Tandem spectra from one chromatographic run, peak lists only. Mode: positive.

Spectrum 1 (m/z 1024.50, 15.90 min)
| ProductMz | I(rel) |
| :-: | :-: |
| 1021.149 | 100 |
| 1007.726 | 93 |
| 416.210 | 92 |
| 1008.468 | 80 |
| 1019.570 | 80 |
| 616.172 | 78 |
| 1009.621 | 77 |
| 1013.435 | 74 |
| 1009.980 | 73 |
| 1012.529 | 73 |
| 1002.385 | 73 |
| 942.198 | 70 |
| 1017.255 | 70 |
| 1012.265 | 70 |

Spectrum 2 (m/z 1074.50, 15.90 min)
| ProductMz | I(rel) |
| :-: | :-: |
| 1059.619 | 100 |
| 416.221 | 84 |
| 1064.663 | 68 |
| 1055.601 | 66 |
| 712.351 | 60 |
| 702.342 | 50 |
| 1058.075 | 50 |
| 1067.337 | 46 |
| 1058.975 | 41 |
| 1064.479 | 41 |
| 1055.844 | 41 |
| 944.491 | 39 |
| 1066.833 | 36 |
| 1060.074 | 36 |

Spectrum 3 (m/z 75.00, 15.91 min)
| ProductMz | I(rel) |
| :-: | :-: |
| 59.048 | 100 |
| 61.036 | 23 |
| 69.045 | 22 |
| 60.079 | 19 |
| 72.080 | 12 |
| 58.062 | 7 |
| 52.999 | 7 |
| 53.037 | 6 |
| 70.062 | 6 |
| 60.048 | 4 |
| 58.035 | 4 |
| 65.037 | 4 |
| 56.047 | 4 |
| 72.039 | 4 |

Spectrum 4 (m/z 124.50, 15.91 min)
| ProductMz | I(rel) |
| :-: | :-: |
| 118.087 | 100 |
| 58.064 | 73 |
| 59.048 | 28 |
| 59.073 | 20 |
| 65.038 | 17 |
| 122.093 | 13 |
| 119.087 | 12 |
| 72.080 | 11 |
| 121.027 | 11 |
| 108.081 | 11 |
| 73.065 | 9 |
| 55.056 | 9 |
| 70.063 | 7 |
| 61.029 | 7 |

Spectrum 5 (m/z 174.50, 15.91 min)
| ProductMz | I(rel) |
| :-: | :-: |
| 158.154 | 100 |
| 149.025 | 62 |
| 135.043 | 34 |
| 157.092 | 33 |
| 141.067 | 21 |
| 133.061 | 20 |
| 159.158 | 20 |
| 159.082 | 19 |
| 123.080 | 19 |
| 162.113 | 19 |
| 117.064 | 18 |
| 171.103 | 17 |
| 128.063 | 17 |
| 77.039 | 16 |

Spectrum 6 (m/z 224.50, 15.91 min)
| ProductMz | I(rel) |
| :-: | :-: |
| 149.022 | 100 |
| 205.157 | 55 |
| 159.065 | 30 |
| 165.053 | 30 |
| 214.253 | 25 |
| 177.053 | 24 |
| 220.181 | 22 |
| 93.069 | 20 |
| 77.038 | 19 |
| 206.164 | 17 |
| 195.135 | 17 |
| 222.113 | 17 |
| 91.054 | 16 |
| 173.086 | 15 |

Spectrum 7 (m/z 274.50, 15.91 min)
| ProductMz | I(rel) |
| :-: | :-: |
| 149.022 | 100 |
| 106.087 | 15 |
| 256.298 | 15 |
| 227.200 | 11 |
| 150.024 | 10 |
| 88.076 | 9 |
| 205.083 | 7 |
| 270.276 | 5 |
| 201.045 | 4 |
| 256.221 | 4 |
| 228.205 | 3 |
| 57.071 | 3 |
| 121.029 | 3 |
| 267.123 | 3 |

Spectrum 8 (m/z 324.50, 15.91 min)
| ProductMz | I(rel) |
| :-: | :-: |
| 302.306 | 100 |
| 310.236 | 55 |
| 312.323 | 31 |
| 314.342 | 30 |
| 307.247 | 29 |
| 313.220 | 27 |
| 303.306 | 22 |
| 112.895 | 22 |
| 301.131 | 19 |
| 317.106 | 15 |
| 311.289 | 14 |
| 320.296 | 14 |
| 279.228 | 13 |
| 311.241 | 12 |

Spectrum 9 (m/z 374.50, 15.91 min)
| ProductMz | I(rel) |
| :-: | :-: |
| 370.297 | 100 |
| 371.301 | 30 |
| 85.028 | 22 |
| 149.025 | 14 |
| 358.298 | 13 |
| 367.246 | 11 |
| 105.071 | 10 |
| 311.224 | 8 |
| 353.214 | 7 |
| 135.107 | 7 |
| 365.285 | 7 |
| 355.075 | 6 |
| 372.312 | 5 |
| 369.143 | 5 |

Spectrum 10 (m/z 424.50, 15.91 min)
| ProductMz | I(rel) |
| :-: | :-: |
| 409.159 | 100 |
| 119.085 | 91 |
| 415.210 | 91 |
| 387.182 | 36 |
| 185.118 | 34 |
| 135.078 | 32 |
| 416.214 | 28 |
| 133.089 | 25 |
| 417.199 | 24 |
| 406.348 | 21 |
| 105.068 | 20 |
| 410.165 | 19 |
| 112.895 | 19 |
| 401.243 | 18 |

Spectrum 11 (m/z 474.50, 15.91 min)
| ProductMz | I(rel) |
| :-: | :-: |
| 184.072 | 100 |
| 453.168 | 47 |
| 468.307 | 44 |
| 440.329 | 38 |
| 445.120 | 19 |
| 469.301 | 16 |
| 454.171 | 13 |
| 341.017 | 12 |
| 441.331 | 12 |
| 185.080 | 11 |
| 429.087 | 9 |
| 446.117 | 8 |
| 381.255 | 8 |
| 455.170 | 7 |

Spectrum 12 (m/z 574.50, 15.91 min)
| ProductMz | I(rel) |
| :-: | :-: |
| 556.283 | 100 |
| 542.196 | 72 |
| 483.120 | 66 |
| 560.204 | 56 |
| 557.291 | 47 |
| 497.208 | 30 |
| 543.200 | 26 |
| 561.214 | 26 |
| 310.231 | 26 |
| 563.335 | 25 |
| 559.309 | 25 |
| 555.297 | 25 |
| 565.280 | 24 |
| 553.276 | 22 |

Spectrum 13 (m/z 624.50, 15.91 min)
| ProductMz | I(rel) |
| :-: | :-: |
| 616.175 | 100 |
| 610.191 | 71 |
| 355.072 | 50 |
| 612.182 | 40 |
| 611.191 | 36 |
| 617.174 | 34 |
| 484.127 | 32 |
| 613.320 | 29 |
| 615.330 | 23 |
| 615.438 | 19 |
| 603.331 | 19 |
| 601.323 | 19 |
| 584.148 | 19 |
| 281.052 | 16 |

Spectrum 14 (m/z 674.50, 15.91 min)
| ProductMz | I(rel) |
| :-: | :-: |
| 659.317 | 100 |
| 409.164 | 93 |
| 341.017 | 91 |
| 429.091 | 75 |
| 661.346 | 70 |
| 653.314 | 63 |
| 465.306 | 59 |
| 655.396 | 57 |
| 655.313 | 57 |
| 301.152 | 57 |
| 665.277 | 55 |
| 663.411 | 48 |
| 654.356 | 46 |
| 657.349 | 43 |

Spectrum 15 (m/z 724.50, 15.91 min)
| ProductMz | I(rel) |
| :-: | :-: |
| 712.417 | 100 |
| 705.273 | 90 |
| 707.140 | 85 |
| 184.073 | 84 |
| 710.361 | 80 |
| 709.339 | 80 |
| 710.438 | 70 |
| 710.470 | 70 |
| 715.246 | 65 |
| 709.181 | 65 |
| 701.530 | 65 |
| 717.381 | 61 |
| 718.377 | 60 |
| 708.342 | 58 |

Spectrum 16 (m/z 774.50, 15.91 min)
| ProductMz | I(rel) |
| :-: | :-: |
| 758.567 | 100 |
| 759.565 | 55 |
| 184.073 | 51 |
| 760.578 | 27 |
| 760.207 | 15 |
| 765.357 | 13 |
| 761.591 | 12 |
| 769.449 | 12 |
| 759.281 | 11 |
| 409.159 | 10 |
| 758.234 | 10 |
| 764.374 | 10 |
| 770.461 | 9 |
| 769.280 | 9 |

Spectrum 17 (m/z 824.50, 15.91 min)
| ProductMz | I(rel) |
| :-: | :-: |
| 822.535 | 100 |
| 820.509 | 70 |
| 425.139 | 69 |
| 807.367 | 69 |
| 817.424 | 66 |
| 453.165 | 64 |
| 806.591 | 63 |
| 763.487 | 63 |
| 799.518 | 59 |
| 810.619 | 58 |
| 804.537 | 55 |
| 821.532 | 52 |
| 812.524 | 47 |
| 810.413 | 42 |

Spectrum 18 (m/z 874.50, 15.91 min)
| ProductMz | I(rel) |
| :-: | :-: |
| 869.479 | 100 |
| 859.495 | 97 |
| 851.491 | 96 |
| 853.413 | 91 |
| 861.443 | 88 |
| 852.355 | 88 |
| 416.225 | 86 |
| 868.274 | 73 |
| 716.333 | 70 |
| 869.159 | 70 |
| 860.016 | 69 |
| 676.421 | 65 |
| 872.864 | 62 |
| 870.254 | 62 |

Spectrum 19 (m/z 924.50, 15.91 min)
| ProductMz | I(rel) |
| :-: | :-: |
| 556.274 | 100 |
| 919.457 | 99 |
| 416.220 | 92 |
| 909.476 | 82 |
| 915.501 | 72 |
| 917.464 | 69 |
| 288.155 | 67 |
| 922.451 | 66 |
| 696.402 | 63 |
| 690.367 | 62 |
| 120.081 | 61 |
| 908.253 | 61 |
| 906.573 | 61 |
| 703.365 | 58 |

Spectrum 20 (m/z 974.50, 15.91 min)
| ProductMz | I(rel) |
| :-: | :-: |
| 416.210 | 100 |
| 969.584 | 87 |
| 964.215 | 70 |
| 900.193 | 63 |
| 684.311 | 60 |
| 969.179 | 59 |
| 970.190 | 55 |
| 963.530 | 54 |
| 956.181 | 54 |
| 952.232 | 54 |
| 972.116 | 49 |
| 969.025 | 49 |
| 966.788 | 49 |
| 953.817 | 48 |

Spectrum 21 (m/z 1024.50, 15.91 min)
| ProductMz | I(rel) |
| :-: | :-: |
| 1003.582 | 100 |
| 416.214 | 93 |
| 1021.068 | 80 |
| 1021.384 | 74 |
| 1009.757 | 65 |
| 702.334 | 61 |
| 1020.845 | 54 |
| 1002.670 | 53 |
| 1005.932 | 49 |
| 1002.923 | 48 |
| 1020.510 | 47 |
| 1008.451 | 47 |
| 556.278 | 46 |
| 740.293 | 46 |

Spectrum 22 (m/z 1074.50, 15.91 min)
| ProductMz | I(rel) |
| :-: | :-: |
| 416.210 | 100 |
| 1053.550 | 84 |
| 1072.619 | 71 |
| 1057.521 | 53 |
| 1050.660 | 51 |
| 1071.586 | 48 |
| 1069.405 | 48 |
| 1068.940 | 44 |
| 958.165 | 44 |
| 1068.076 | 43 |
| 1066.470 | 43 |
| 1052.286 | 43 |
| 1049.429 | 43 |
| 1044.896 | 43 |

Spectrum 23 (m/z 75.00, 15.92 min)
| ProductMz | I(rel) |
| :-: | :-: |
| 59.050 | 100 |
| 69.044 | 18 |
| 61.036 | 16 |
| 53.004 | 15 |
| 53.040 | 7 |
| 60.048 | 6 |
| 58.065 | 5 |
| 70.066 | 4 |
| 65.039 | 4 |
| 54.007 | 3 |
| 51.024 | 3 |
| 65.016 | 2 |
| 60.080 | 1 |
| 56.051 | 1 |

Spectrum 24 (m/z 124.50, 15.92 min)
| ProductMz | I(rel) |
| :-: | :-: |
| 118.087 | 100 |
| 58.066 | 75 |
| 59.050 | 38 |
| 65.038 | 23 |
| 59.073 | 20 |
| 121.028 | 19 |
| 93.055 | 13 |
| 72.081 | 13 |
| 122.094 | 12 |
| 91.056 | 10 |
| 116.061 | 9 |
| 119.091 | 8 |
| 73.065 | 8 |
| 77.039 | 8 |

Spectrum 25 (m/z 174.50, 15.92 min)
| ProductMz | I(rel) |
| :-: | :-: |
| 158.153 | 100 |
| 107.049 | 38 |
| 149.023 | 38 |
| 168.085 | 37 |
| 135.042 | 34 |
| 91.054 | 33 |
| 133.095 | 33 |
| 55.055 | 31 |
| 77.039 | 30 |
| 159.159 | 29 |
| 107.080 | 29 |
| 142.073 | 26 |
| 105.071 | 26 |
| 162.115 | 26 |

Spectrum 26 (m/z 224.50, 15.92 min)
| ProductMz | I(rel) |
| :-: | :-: |
| 149.023 | 100 |
| 205.159 | 69 |
| 165.054 | 41 |
| 217.110 | 37 |
| 214.251 | 36 |
| 159.064 | 30 |
| 220.179 | 29 |
| 93.071 | 22 |
| 73.064 | 22 |
| 129.072 | 22 |
| 145.102 | 21 |
| 219.175 | 20 |
| 77.040 | 20 |
| 207.029 | 20 |

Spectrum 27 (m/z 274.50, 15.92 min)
| ProductMz | I(rel) |
| :-: | :-: |
| 149.024 | 100 |
| 150.027 | 14 |
| 106.087 | 14 |
| 256.301 | 13 |
| 227.201 | 10 |
| 205.085 | 8 |
| 88.076 | 8 |
| 57.070 | 5 |
| 121.029 | 5 |
| 201.049 | 4 |
| 270.247 | 4 |
| 257.303 | 4 |
| 95.087 | 3 |
| 270.277 | 2 |

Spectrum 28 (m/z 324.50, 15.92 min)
| ProductMz | I(rel) |
| :-: | :-: |
| 302.306 | 100 |
| 310.237 | 42 |
| 303.309 | 24 |
| 312.330 | 19 |
| 311.243 | 16 |
| 314.341 | 13 |
| 317.120 | 12 |
| 314.238 | 11 |
| 320.295 | 11 |
| 295.226 | 10 |
| 307.250 | 10 |
| 112.895 | 9 |
| 273.183 | 9 |
| 281.207 | 8 |

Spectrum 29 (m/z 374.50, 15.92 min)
| ProductMz | I(rel) |
| :-: | :-: |
| 370.296 | 100 |
| 371.298 | 36 |
| 85.028 | 18 |
| 149.023 | 16 |
| 365.283 | 12 |
| 358.299 | 12 |
| 311.228 | 9 |
| 367.238 | 9 |
| 351.191 | 8 |
| 129.054 | 7 |
| 105.070 | 7 |
| 203.063 | 7 |
| 121.102 | 6 |
| 359.298 | 6 |

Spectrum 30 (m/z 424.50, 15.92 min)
| ProductMz | I(rel) |
| :-: | :-: |
| 409.161 | 100 |
| 415.212 | 98 |
| 119.085 | 83 |
| 417.206 | 30 |
| 410.169 | 27 |
| 135.080 | 26 |
| 387.180 | 25 |
| 416.216 | 24 |
| 267.125 | 23 |
| 281.138 | 18 |
| 401.244 | 18 |
| 419.217 | 18 |
| 412.246 | 16 |
| 221.084 | 16 |

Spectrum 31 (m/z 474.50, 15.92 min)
| ProductMz | I(rel) |
| :-: | :-: |
| 184.071 | 100 |
| 453.167 | 40 |
| 440.329 | 33 |
| 468.308 | 30 |
| 341.018 | 14 |
| 469.309 | 13 |
| 445.116 | 12 |
| 441.331 | 11 |
| 454.170 | 11 |
| 429.090 | 9 |
| 369.123 | 6 |
| 455.177 | 6 |
| 185.076 | 6 |
| 342.016 | 5 |

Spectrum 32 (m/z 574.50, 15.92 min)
| ProductMz | I(rel) |
| :-: | :-: |
| 556.281 | 100 |
| 560.205 | 79 |
| 542.193 | 78 |
| 483.119 | 60 |
| 553.275 | 42 |
| 310.236 | 34 |
| 497.205 | 30 |
| 569.289 | 28 |
| 543.183 | 24 |
| 561.216 | 24 |
| 562.360 | 23 |
| 551.305 | 23 |
| 557.278 | 22 |
| 484.123 | 22 |

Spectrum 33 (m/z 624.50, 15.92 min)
| ProductMz | I(rel) |
| :-: | :-: |
| 616.167 | 100 |
| 610.181 | 73 |
| 355.067 | 49 |
| 617.163 | 45 |
| 611.190 | 34 |
| 484.122 | 25 |
| 613.327 | 25 |
| 612.181 | 24 |
| 613.180 | 20 |
| 614.340 | 18 |
| 615.430 | 18 |
| 601.329 | 18 |
| 221.083 | 17 |
| 617.457 | 17 |

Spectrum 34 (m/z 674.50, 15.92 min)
| ProductMz | I(rel) |
| :-: | :-: |
| 659.327 | 100 |
| 409.163 | 67 |
| 429.089 | 67 |
| 667.335 | 51 |
| 655.314 | 51 |
| 669.284 | 38 |
| 301.160 | 38 |
| 657.292 | 36 |
| 653.260 | 35 |
| 665.405 | 34 |
| 671.293 | 31 |
| 430.083 | 30 |
| 341.013 | 30 |
| 444.311 | 30 |

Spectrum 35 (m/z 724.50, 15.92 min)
| ProductMz | I(rel) |
| :-: | :-: |
| 706.354 | 100 |
| 708.441 | 84 |
| 722.411 | 80 |
| 719.335 | 71 |
| 710.426 | 59 |
| 710.336 | 56 |
| 702.568 | 45 |
| 709.548 | 43 |
| 425.130 | 42 |
| 721.402 | 41 |
| 715.260 | 39 |
| 499.344 | 38 |
| 184.074 | 37 |
| 497.341 | 34 |

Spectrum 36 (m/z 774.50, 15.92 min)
| ProductMz | I(rel) |
| :-: | :-: |
| 758.572 | 100 |
| 184.073 | 49 |
| 759.574 | 49 |
| 760.582 | 36 |
| 759.238 | 20 |
| 761.598 | 14 |
| 758.218 | 14 |
| 764.376 | 13 |
| 760.227 | 12 |
| 770.505 | 11 |
| 765.394 | 10 |
| 757.357 | 9 |
| 762.418 | 8 |
| 761.231 | 8 |

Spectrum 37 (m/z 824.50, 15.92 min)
| ProductMz | I(rel) |
| :-: | :-: |
| 822.543 | 100 |
| 824.507 | 88 |
| 820.523 | 80 |
| 819.427 | 76 |
| 803.387 | 69 |
| 810.616 | 63 |
| 425.144 | 62 |
| 806.558 | 61 |
| 821.525 | 58 |
| 818.447 | 58 |
| 804.441 | 45 |
| 763.472 | 44 |
| 806.400 | 40 |
| 809.590 | 40 |

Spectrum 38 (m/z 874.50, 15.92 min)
| ProductMz | I(rel) |
| :-: | :-: |
| 862.475 | 100 |
| 863.770 | 96 |
| 871.490 | 90 |
| 864.471 | 81 |
| 858.315 | 77 |
| 859.516 | 65 |
| 857.293 | 61 |
| 852.533 | 61 |
| 870.757 | 58 |
| 871.148 | 58 |
| 865.165 | 58 |
| 853.375 | 58 |
| 859.268 | 52 |
| 870.417 | 52 |

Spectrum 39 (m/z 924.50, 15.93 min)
| ProductMz | I(rel) |
| :-: | :-: |
| 416.211 | 100 |
| 902.516 | 74 |
| 692.386 | 63 |
| 694.395 | 61 |
| 922.018 | 61 |
| 556.286 | 59 |
| 910.260 | 49 |
| 910.891 | 47 |
| 903.380 | 46 |
| 366.140 | 45 |
| 915.947 | 42 |
| 872.298 | 41 |
| 853.408 | 41 |
| 398.194 | 41 |

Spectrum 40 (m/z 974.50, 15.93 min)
| ProductMz | I(rel) |
| :-: | :-: |
| 952.442 | 100 |
| 416.215 | 90 |
| 902.203 | 79 |
| 959.081 | 65 |
| 970.714 | 62 |
| 967.839 | 58 |
| 970.049 | 58 |
| 702.336 | 57 |
| 959.784 | 57 |
| 972.190 | 53 |
| 960.175 | 50 |
| 971.082 | 48 |
| 951.463 | 48 |
| 932.984 | 47 |

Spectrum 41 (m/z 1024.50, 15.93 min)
| ProductMz | I(rel) |
| :-: | :-: |
| 416.212 | 100 |
| 1016.581 | 69 |
| 1005.072 | 52 |
| 1002.608 | 51 |
| 1012.409 | 49 |
| 702.336 | 46 |
| 816.448 | 41 |
| 1021.717 | 40 |
| 1013.168 | 37 |
| 1002.412 | 37 |
| 1008.724 | 37 |
| 1001.514 | 36 |
| 1005.515 | 35 |
| 1009.633 | 35 |

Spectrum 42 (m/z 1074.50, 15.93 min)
| ProductMz | I(rel) |
| :-: | :-: |
| 416.220 | 100 |
| 398.206 | 88 |
| 1062.636 | 84 |
| 1059.437 | 83 |
| 1072.757 | 76 |
| 1058.041 | 71 |
| 1051.807 | 65 |
| 1060.326 | 57 |
| 1058.472 | 53 |
| 1051.618 | 49 |
| 1038.740 | 46 |
| 684.328 | 42 |
| 1067.063 | 42 |
| 1052.482 | 41 |

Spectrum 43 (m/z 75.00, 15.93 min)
| ProductMz | I(rel) |
| :-: | :-: |
| 59.051 | 100 |
| 69.046 | 28 |
| 53.003 | 20 |
| 60.080 | 10 |
| 70.065 | 7 |
| 60.050 | 6 |
| 53.039 | 6 |
| 61.040 | 6 |
| 72.080 | 4 |
| 54.001 | 3 |
| 65.038 | 3 |
| 56.050 | 2 |
| 73.066 | 2 |
| 51.024 | 2 |

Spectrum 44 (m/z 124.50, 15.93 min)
| ProductMz | I(rel) |
| :-: | :-: |
| 118.087 | 100 |
| 58.066 | 52 |
| 59.049 | 27 |
| 121.030 | 17 |
| 59.073 | 15 |
| 65.040 | 13 |
| 122.097 | 12 |
| 119.090 | 12 |
| 73.065 | 11 |
| 114.092 | 10 |
| 91.056 | 10 |
| 107.086 | 7 |
| 72.081 | 7 |
| 109.011 | 7 |

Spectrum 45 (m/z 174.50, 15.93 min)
| ProductMz | I(rel) |
| :-: | :-: |
| 158.152 | 100 |
| 149.022 | 55 |
| 135.044 | 44 |
| 163.039 | 22 |
| 162.114 | 19 |
| 172.163 | 19 |
| 93.072 | 18 |
| 102.089 | 18 |
| 135.107 | 18 |
| 157.096 | 17 |
| 172.099 | 16 |
| 170.093 | 16 |
| 163.120 | 16 |
| 65.038 | 15 |

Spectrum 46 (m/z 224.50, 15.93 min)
| ProductMz | I(rel) |
| :-: | :-: |
| 149.024 | 100 |
| 205.159 | 62 |
| 214.257 | 40 |
| 159.067 | 35 |
| 165.054 | 33 |
| 203.139 | 31 |
| 220.183 | 31 |
| 219.173 | 28 |
| 175.148 | 27 |
| 214.092 | 25 |
| 217.109 | 24 |
| 177.057 | 22 |
| 207.031 | 20 |
| 133.098 | 20 |

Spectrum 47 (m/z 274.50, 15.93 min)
| ProductMz | I(rel) |
| :-: | :-: |
| 149.024 | 100 |
| 106.087 | 19 |
| 256.301 | 17 |
| 88.076 | 12 |
| 227.202 | 12 |
| 150.027 | 10 |
| 57.070 | 5 |
| 201.048 | 5 |
| 205.087 | 5 |
| 121.029 | 5 |
| 270.243 | 4 |
| 257.211 | 4 |
| 67.055 | 3 |
| 70.065 | 3 |

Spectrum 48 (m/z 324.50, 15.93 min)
| ProductMz | I(rel) |
| :-: | :-: |
| 302.307 | 100 |
| 310.235 | 26 |
| 312.330 | 21 |
| 303.307 | 20 |
| 314.344 | 16 |
| 307.250 | 16 |
| 320.302 | 10 |
| 311.230 | 8 |
| 284.301 | 8 |
| 317.113 | 8 |
| 304.311 | 7 |
| 301.146 | 7 |
| 303.215 | 6 |
| 235.204 | 6 |

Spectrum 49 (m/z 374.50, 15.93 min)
| ProductMz | I(rel) |
| :-: | :-: |
| 370.293 | 100 |
| 371.297 | 25 |
| 85.027 | 13 |
| 358.292 | 12 |
| 149.021 | 11 |
| 365.278 | 10 |
| 105.070 | 9 |
| 353.203 | 9 |
| 372.307 | 7 |
| 311.221 | 7 |
| 367.250 | 6 |
| 276.233 | 5 |
| 135.104 | 5 |
| 203.061 | 5 |

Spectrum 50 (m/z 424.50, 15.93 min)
| ProductMz | I(rel) |
| :-: | :-: |
| 415.212 | 100 |
| 119.084 | 91 |
| 409.161 | 68 |
| 185.117 | 60 |
| 387.175 | 44 |
| 417.214 | 43 |
| 419.221 | 41 |
| 135.080 | 36 |
| 409.266 | 34 |
| 416.213 | 34 |
| 410.177 | 33 |
| 267.116 | 32 |
| 121.062 | 24 |
| 105.067 | 23 |

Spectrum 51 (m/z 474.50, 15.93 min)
| ProductMz | I(rel) |
| :-: | :-: |
| 184.072 | 100 |
| 453.168 | 44 |
| 468.305 | 32 |
| 440.329 | 30 |
| 445.120 | 13 |
| 454.172 | 13 |
| 465.332 | 12 |
| 341.013 | 11 |
| 469.305 | 11 |
| 455.171 | 10 |
| 441.331 | 9 |
| 465.264 | 9 |
| 185.073 | 9 |
| 429.086 | 9 |

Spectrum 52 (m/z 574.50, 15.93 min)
| ProductMz | I(rel) |
| :-: | :-: |
| 556.276 | 100 |
| 483.112 | 78 |
| 542.189 | 74 |
| 560.203 | 71 |
| 557.279 | 55 |
| 561.206 | 37 |
| 310.235 | 29 |
| 528.177 | 24 |
| 497.204 | 23 |
| 551.296 | 23 |
| 485.144 | 23 |
| 553.259 | 23 |
| 555.291 | 22 |
| 484.119 | 21 |

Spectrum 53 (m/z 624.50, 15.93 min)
| ProductMz | I(rel) |
| :-: | :-: |
| 616.162 | 100 |
| 610.178 | 63 |
| 617.164 | 56 |
| 355.062 | 46 |
| 611.178 | 44 |
| 612.174 | 35 |
| 613.315 | 31 |
| 484.125 | 26 |
| 601.327 | 21 |
| 615.328 | 20 |
| 615.443 | 20 |
| 614.326 | 18 |
| 221.085 | 18 |
| 356.068 | 17 |

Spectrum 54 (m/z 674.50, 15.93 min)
| ProductMz | I(rel) |
| :-: | :-: |
| 659.323 | 100 |
| 429.083 | 98 |
| 409.163 | 93 |
| 652.325 | 84 |
| 341.017 | 76 |
| 301.154 | 76 |
| 654.377 | 71 |
| 667.387 | 68 |
| 661.258 | 65 |
| 658.438 | 65 |
| 652.384 | 59 |
| 442.295 | 50 |
| 670.272 | 50 |
| 656.393 | 50 |

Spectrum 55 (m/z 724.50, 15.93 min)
| ProductMz | I(rel) |
| :-: | :-: |
| 715.346 | 100 |
| 703.267 | 63 |
| 702.356 | 62 |
| 712.434 | 62 |
| 722.416 | 61 |
| 713.359 | 59 |
| 707.475 | 57 |
| 710.360 | 56 |
| 721.376 | 53 |
| 719.382 | 51 |
| 718.352 | 45 |
| 710.418 | 45 |
| 709.460 | 45 |
| 711.456 | 40 |

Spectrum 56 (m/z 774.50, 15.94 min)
| ProductMz | I(rel) |
| :-: | :-: |
| 758.575 | 100 |
| 759.578 | 51 |
| 184.072 | 45 |
| 760.580 | 36 |
| 770.505 | 22 |
| 758.218 | 22 |
| 771.498 | 16 |
| 761.587 | 13 |
| 753.438 | 13 |
| 755.313 | 13 |
| 756.897 | 11 |
| 756.352 | 11 |
| 764.461 | 10 |
| 755.396 | 10 |

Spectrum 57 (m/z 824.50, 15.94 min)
| ProductMz | I(rel) |
| :-: | :-: |
| 822.522 | 100 |
| 425.139 | 78 |
| 805.540 | 76 |
| 819.313 | 73 |
| 453.166 | 73 |
| 813.405 | 64 |
| 807.274 | 60 |
| 808.599 | 57 |
| 811.292 | 55 |
| 803.410 | 50 |
| 532.271 | 49 |
| 821.494 | 49 |
| 816.449 | 41 |
| 821.262 | 41 |

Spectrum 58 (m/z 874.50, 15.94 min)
| ProductMz | I(rel) |
| :-: | :-: |
| 859.301 | 100 |
| 855.549 | 88 |
| 851.468 | 80 |
| 857.304 | 77 |
| 604.454 | 69 |
| 556.276 | 69 |
| 416.217 | 68 |
| 864.493 | 63 |
| 853.478 | 62 |
| 870.507 | 57 |
| 866.357 | 57 |
| 859.579 | 57 |
| 532.272 | 56 |
| 854.115 | 54 |

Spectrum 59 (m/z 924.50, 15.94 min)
| ProductMz | I(rel) |
| :-: | :-: |
| 902.580 | 100 |
| 532.264 | 81 |
| 886.227 | 72 |
| 911.397 | 70 |
| 909.256 | 67 |
| 920.675 | 67 |
| 906.458 | 64 |
| 916.203 | 62 |
| 908.220 | 61 |
| 912.397 | 61 |
| 915.407 | 53 |
| 910.295 | 53 |
| 913.556 | 53 |
| 694.391 | 52 |

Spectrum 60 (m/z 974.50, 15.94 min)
| ProductMz | I(rel) |
| :-: | :-: |
| 416.214 | 100 |
| 970.829 | 96 |
| 965.454 | 96 |
| 969.542 | 92 |
| 944.455 | 91 |
| 970.251 | 79 |
| 971.263 | 79 |
| 556.265 | 72 |
| 972.350 | 72 |
| 702.349 | 67 |
| 961.203 | 66 |
| 970.692 | 66 |
| 954.934 | 65 |
| 961.109 | 62 |

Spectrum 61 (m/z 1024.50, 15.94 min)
| ProductMz | I(rel) |
| :-: | :-: |
| 416.216 | 100 |
| 1003.599 | 83 |
| 1006.390 | 78 |
| 702.353 | 75 |
| 1013.642 | 74 |
| 944.480 | 68 |
| 1019.456 | 60 |
| 1006.890 | 55 |
| 1017.569 | 53 |
| 493.241 | 52 |
| 1018.591 | 51 |
| 1007.475 | 48 |
| 556.277 | 48 |
| 147.077 | 46 |

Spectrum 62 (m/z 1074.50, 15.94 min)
| ProductMz | I(rel) |
| :-: | :-: |
| 416.206 | 100 |
| 1040.990 | 94 |
| 1050.254 | 74 |
| 1065.025 | 71 |
| 1053.576 | 67 |
| 288.155 | 62 |
| 1061.502 | 61 |
| 1050.461 | 60 |
| 1047.881 | 60 |
| 556.278 | 59 |
| 1063.772 | 54 |
| 1054.846 | 54 |
| 1051.894 | 54 |
| 506.269 | 49 |

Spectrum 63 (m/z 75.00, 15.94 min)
| ProductMz | I(rel) |
| :-: | :-: |
| 59.049 | 100 |
| 69.044 | 20 |
| 61.037 | 14 |
| 60.080 | 10 |
| 60.054 | 10 |
| 72.081 | 9 |
| 58.034 | 8 |
| 53.002 | 6 |
| 53.038 | 6 |
| 70.065 | 6 |
| 56.049 | 3 |
| 51.023 | 3 |
| 52.028 | 2 |
| 65.041 | 2 |

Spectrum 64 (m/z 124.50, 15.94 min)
| ProductMz | I(rel) |
| :-: | :-: |
| 118.085 | 100 |
| 58.065 | 60 |
| 59.048 | 24 |
| 121.028 | 18 |
| 59.072 | 18 |
| 65.037 | 17 |
| 72.079 | 16 |
| 73.063 | 11 |
| 93.056 | 10 |
| 77.038 | 9 |
| 108.080 | 8 |
| 114.093 | 7 |
| 122.096 | 7 |
| 109.074 | 7 |

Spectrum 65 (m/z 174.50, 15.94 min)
| ProductMz | I(rel) |
| :-: | :-: |
| 158.155 | 100 |
| 149.023 | 54 |
| 135.045 | 46 |
| 162.114 | 35 |
| 107.050 | 29 |
| 158.090 | 24 |
| 115.055 | 23 |
| 152.140 | 23 |
| 171.148 | 20 |
| 170.096 | 19 |
| 146.076 | 17 |
| 105.069 | 17 |
| 150.117 | 17 |
| 133.064 | 17 |

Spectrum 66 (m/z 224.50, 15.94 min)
| ProductMz | I(rel) |
| :-: | :-: |
| 205.160 | 100 |
| 149.024 | 73 |
| 220.185 | 45 |
| 93.070 | 32 |
| 217.107 | 30 |
| 222.118 | 30 |
| 165.057 | 29 |
| 159.065 | 29 |
| 219.175 | 26 |
| 129.070 | 26 |
| 214.256 | 24 |
| 121.066 | 24 |
| 91.054 | 22 |
| 77.040 | 21 |

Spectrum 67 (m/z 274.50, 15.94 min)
| ProductMz | I(rel) |
| :-: | :-: |
| 149.024 | 100 |
| 256.301 | 16 |
| 106.085 | 15 |
| 150.027 | 14 |
| 205.088 | 8 |
| 88.075 | 8 |
| 227.202 | 8 |
| 201.049 | 4 |
| 57.069 | 4 |
| 228.201 | 3 |
| 270.245 | 3 |
| 121.026 | 3 |
| 257.307 | 3 |
| 221.124 | 3 |

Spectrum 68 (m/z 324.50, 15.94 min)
| ProductMz | I(rel) |
| :-: | :-: |
| 302.306 | 100 |
| 310.238 | 17 |
| 314.342 | 14 |
| 303.310 | 13 |
| 312.326 | 11 |
| 320.298 | 8 |
| 112.898 | 7 |
| 309.240 | 7 |
| 279.235 | 6 |
| 313.219 | 6 |
| 135.117 | 6 |
| 307.248 | 6 |
| 317.117 | 5 |
| 273.180 | 5 |

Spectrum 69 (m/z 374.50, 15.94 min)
| ProductMz | I(rel) |
| :-: | :-: |
| 370.294 | 100 |
| 371.302 | 29 |
| 85.027 | 16 |
| 365.271 | 16 |
| 149.024 | 13 |
| 358.292 | 11 |
| 351.198 | 9 |
| 203.061 | 8 |
| 277.219 | 7 |
| 369.155 | 7 |
| 105.068 | 7 |
| 367.161 | 6 |
| 135.107 | 6 |
| 353.196 | 6 |

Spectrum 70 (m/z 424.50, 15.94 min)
| ProductMz | I(rel) |
| :-: | :-: |
| 119.086 | 100 |
| 415.216 | 97 |
| 409.170 | 91 |
| 387.176 | 58 |
| 416.221 | 38 |
| 417.268 | 33 |
| 135.083 | 33 |
| 421.251 | 31 |
| 409.243 | 26 |
| 112.896 | 23 |
| 401.279 | 23 |
| 417.207 | 22 |
| 295.107 | 22 |
| 207.033 | 21 |

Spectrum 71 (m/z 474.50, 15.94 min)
| ProductMz | I(rel) |
| :-: | :-: |
| 184.074 | 100 |
| 453.170 | 38 |
| 440.334 | 38 |
| 468.312 | 26 |
| 445.119 | 15 |
| 469.317 | 14 |
| 341.018 | 14 |
| 441.329 | 9 |
| 429.086 | 9 |
| 454.177 | 9 |
| 185.077 | 8 |
| 464.310 | 8 |
| 221.086 | 7 |
| 335.254 | 7 |

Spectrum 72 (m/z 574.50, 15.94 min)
| ProductMz | I(rel) |
| :-: | :-: |
| 556.278 | 100 |
| 542.194 | 71 |
| 483.112 | 53 |
| 560.203 | 52 |
| 557.282 | 38 |
| 553.282 | 33 |
| 543.195 | 27 |
| 551.290 | 24 |
| 555.265 | 22 |
| 528.172 | 21 |
| 310.234 | 21 |
| 561.215 | 19 |
| 561.341 | 19 |
| 554.286 | 19 |

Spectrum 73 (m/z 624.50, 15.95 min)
| ProductMz | I(rel) |
| :-: | :-: |
| 616.171 | 100 |
| 610.184 | 76 |
| 355.070 | 52 |
| 611.183 | 49 |
| 612.180 | 35 |
| 617.169 | 35 |
| 601.320 | 34 |
| 484.125 | 28 |
| 613.323 | 25 |
| 356.072 | 23 |
| 584.148 | 22 |
| 221.083 | 22 |
| 611.278 | 21 |
| 615.318 | 20 |

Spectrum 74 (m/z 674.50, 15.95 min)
| ProductMz | I(rel) |
| :-: | :-: |
| 657.345 | 100 |
| 429.089 | 78 |
| 409.160 | 78 |
| 659.340 | 76 |
| 301.155 | 70 |
| 652.305 | 55 |
| 672.418 | 53 |
| 661.317 | 51 |
| 355.072 | 48 |
| 665.319 | 46 |
| 654.417 | 46 |
| 465.299 | 45 |
| 663.326 | 45 |
| 443.317 | 44 |

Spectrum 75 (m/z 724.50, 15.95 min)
| ProductMz | I(rel) |
| :-: | :-: |
| 711.389 | 100 |
| 722.430 | 94 |
| 708.439 | 74 |
| 184.076 | 71 |
| 704.489 | 67 |
| 715.355 | 65 |
| 720.265 | 61 |
| 720.437 | 61 |
| 719.400 | 59 |
| 712.480 | 59 |
| 713.372 | 57 |
| 721.432 | 52 |
| 413.272 | 50 |
| 705.261 | 50 |

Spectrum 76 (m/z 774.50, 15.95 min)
| ProductMz | I(rel) |
| :-: | :-: |
| 758.573 | 100 |
| 759.577 | 55 |
| 184.075 | 46 |
| 760.589 | 30 |
| 758.234 | 23 |
| 759.249 | 16 |
| 753.399 | 13 |
| 751.406 | 13 |
| 760.223 | 12 |
| 761.586 | 12 |
| 765.522 | 10 |
| 760.381 | 10 |
| 281.049 | 9 |
| 768.432 | 8 |

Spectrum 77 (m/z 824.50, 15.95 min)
| ProductMz | I(rel) |
| :-: | :-: |
| 822.548 | 100 |
| 820.523 | 83 |
| 425.133 | 77 |
| 821.525 | 59 |
| 811.683 | 55 |
| 811.472 | 51 |
| 821.431 | 46 |
| 808.600 | 46 |
| 810.577 | 44 |
| 804.346 | 44 |
| 819.429 | 42 |
| 809.027 | 40 |
| 532.275 | 37 |
| 809.508 | 36 |

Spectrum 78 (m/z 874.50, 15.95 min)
| ProductMz | I(rel) |
| :-: | :-: |
| 861.495 | 100 |
| 855.474 | 94 |
| 852.412 | 91 |
| 872.537 | 82 |
| 858.128 | 81 |
| 655.485 | 71 |
| 781.495 | 70 |
| 863.258 | 68 |
| 872.462 | 65 |
| 854.428 | 62 |
| 871.392 | 60 |
| 722.377 | 59 |
| 856.529 | 59 |
| 860.912 | 54 |

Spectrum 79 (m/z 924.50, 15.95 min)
| ProductMz | I(rel) |
| :-: | :-: |
| 908.426 | 100 |
| 902.395 | 89 |
| 918.445 | 75 |
| 416.217 | 59 |
| 922.515 | 56 |
| 916.250 | 55 |
| 917.954 | 53 |
| 921.510 | 53 |
| 678.425 | 51 |
| 698.371 | 48 |
| 921.140 | 47 |
| 922.958 | 43 |
| 910.712 | 43 |
| 907.458 | 42 |

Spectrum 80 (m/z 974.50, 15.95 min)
| ProductMz | I(rel) |
| :-: | :-: |
| 416.220 | 100 |
| 971.049 | 71 |
| 815.406 | 70 |
| 920.175 | 69 |
| 967.392 | 63 |
| 972.995 | 58 |
| 964.565 | 57 |
| 782.298 | 57 |
| 532.290 | 54 |
| 970.503 | 53 |
| 970.113 | 52 |
| 950.555 | 52 |
| 958.487 | 47 |
| 968.389 | 42 |

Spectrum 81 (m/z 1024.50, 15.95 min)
| ProductMz | I(rel) |
| :-: | :-: |
| 416.215 | 100 |
| 1010.525 | 92 |
| 1002.125 | 89 |
| 1019.949 | 75 |
| 702.342 | 65 |
| 740.299 | 64 |
| 1022.714 | 64 |
| 1020.625 | 64 |
| 1003.300 | 63 |
| 1014.562 | 63 |
| 556.276 | 62 |
| 948.210 | 61 |
| 1004.689 | 57 |
| 455.227 | 56 |

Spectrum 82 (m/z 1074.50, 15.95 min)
| ProductMz | I(rel) |
| :-: | :-: |
| 532.276 | 100 |
| 702.342 | 84 |
| 416.212 | 82 |
| 288.155 | 70 |
| 1068.471 | 65 |
| 1061.403 | 61 |
| 1062.517 | 61 |
| 1057.987 | 55 |
| 557.253 | 54 |
| 1051.502 | 54 |
| 1051.869 | 54 |
| 1063.649 | 52 |
| 944.495 | 52 |
| 1067.517 | 48 |

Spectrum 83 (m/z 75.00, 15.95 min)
| ProductMz | I(rel) |
| :-: | :-: |
| 59.048 | 100 |
| 69.044 | 22 |
| 53.001 | 11 |
| 61.034 | 11 |
| 73.062 | 11 |
| 72.080 | 6 |
| 60.048 | 6 |
| 70.065 | 6 |
| 58.859 | 5 |
| 60.080 | 5 |
| 53.036 | 4 |
| 65.040 | 4 |
| 52.024 | 4 |
| 57.033 | 4 |

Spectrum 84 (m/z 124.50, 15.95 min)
| ProductMz | I(rel) |
| :-: | :-: |
| 118.085 | 100 |
| 58.064 | 58 |
| 59.049 | 31 |
| 65.038 | 18 |
| 121.030 | 16 |
| 59.072 | 11 |
| 73.064 | 11 |
| 56.049 | 10 |
| 79.054 | 9 |
| 77.038 | 9 |
| 93.057 | 8 |
| 107.069 | 7 |
| 72.078 | 7 |
| 122.094 | 6 |

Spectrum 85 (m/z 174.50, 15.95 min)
| ProductMz | I(rel) |
| :-: | :-: |
| 158.154 | 100 |
| 149.023 | 95 |
| 135.044 | 36 |
| 163.038 | 35 |
| 170.096 | 34 |
| 162.114 | 29 |
| 107.049 | 26 |
| 93.061 | 24 |
| 133.064 | 23 |
| 102.091 | 21 |
| 105.071 | 19 |
| 132.076 | 18 |
| 77.039 | 17 |
| 171.096 | 16 |

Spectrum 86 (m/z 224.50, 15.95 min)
| ProductMz | I(rel) |
| :-: | :-: |
| 149.025 | 100 |
| 205.159 | 96 |
| 165.059 | 56 |
| 214.256 | 37 |
| 93.070 | 34 |
| 159.068 | 33 |
| 220.184 | 31 |
| 177.128 | 29 |
| 222.115 | 28 |
| 77.039 | 28 |
| 217.110 | 26 |
| 219.086 | 24 |
| 141.000 | 23 |
| 177.059 | 22 |

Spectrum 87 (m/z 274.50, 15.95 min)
| ProductMz | I(rel) |
| :-: | :-: |
| 149.023 | 100 |
| 256.301 | 16 |
| 227.201 | 14 |
| 106.085 | 14 |
| 150.029 | 8 |
| 88.074 | 7 |
| 205.087 | 5 |
| 201.046 | 4 |
| 57.069 | 4 |
| 270.247 | 4 |
| 257.302 | 3 |
| 239.148 | 3 |
| 259.193 | 3 |
| 121.030 | 2 |

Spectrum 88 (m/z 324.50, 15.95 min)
| ProductMz | I(rel) |
| :-: | :-: |
| 302.306 | 100 |
| 310.236 | 31 |
| 303.308 | 22 |
| 312.330 | 18 |
| 314.342 | 18 |
| 311.239 | 9 |
| 284.292 | 8 |
| 112.895 | 7 |
| 307.248 | 6 |
| 313.333 | 6 |
| 133.092 | 5 |
| 279.229 | 5 |
| 249.184 | 5 |
| 301.147 | 5 |

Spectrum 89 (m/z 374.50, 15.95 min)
| ProductMz | I(rel) |
| :-: | :-: |
| 370.297 | 100 |
| 371.300 | 33 |
| 358.298 | 19 |
| 149.024 | 19 |
| 85.029 | 18 |
| 367.242 | 13 |
| 355.069 | 13 |
| 353.214 | 11 |
| 365.282 | 11 |
| 105.069 | 9 |
| 135.107 | 8 |
| 366.286 | 8 |
| 311.227 | 7 |
| 368.245 | 7 |

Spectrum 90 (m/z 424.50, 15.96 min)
| ProductMz | I(rel) |
| :-: | :-: |
| 409.162 | 100 |
| 415.215 | 90 |
| 119.087 | 67 |
| 417.214 | 45 |
| 387.180 | 39 |
| 416.214 | 37 |
| 410.169 | 35 |
| 421.254 | 25 |
| 419.233 | 24 |
| 413.275 | 24 |
| 406.355 | 24 |
| 418.231 | 23 |
| 267.129 | 22 |
| 295.113 | 22 |

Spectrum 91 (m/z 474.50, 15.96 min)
| ProductMz | I(rel) |
| :-: | :-: |
| 184.074 | 100 |
| 453.169 | 39 |
| 440.333 | 29 |
| 468.310 | 25 |
| 341.018 | 15 |
| 429.089 | 12 |
| 445.122 | 12 |
| 185.074 | 10 |
| 464.302 | 10 |
| 467.275 | 10 |
| 469.312 | 9 |
| 441.337 | 8 |
| 454.168 | 8 |
| 465.295 | 8 |

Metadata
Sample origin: Homo sapiens
Acquired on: TripleTOF 5600+
Method: SWATH positive mode
Material: serum
Clinical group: NASH without carcinoma
Title: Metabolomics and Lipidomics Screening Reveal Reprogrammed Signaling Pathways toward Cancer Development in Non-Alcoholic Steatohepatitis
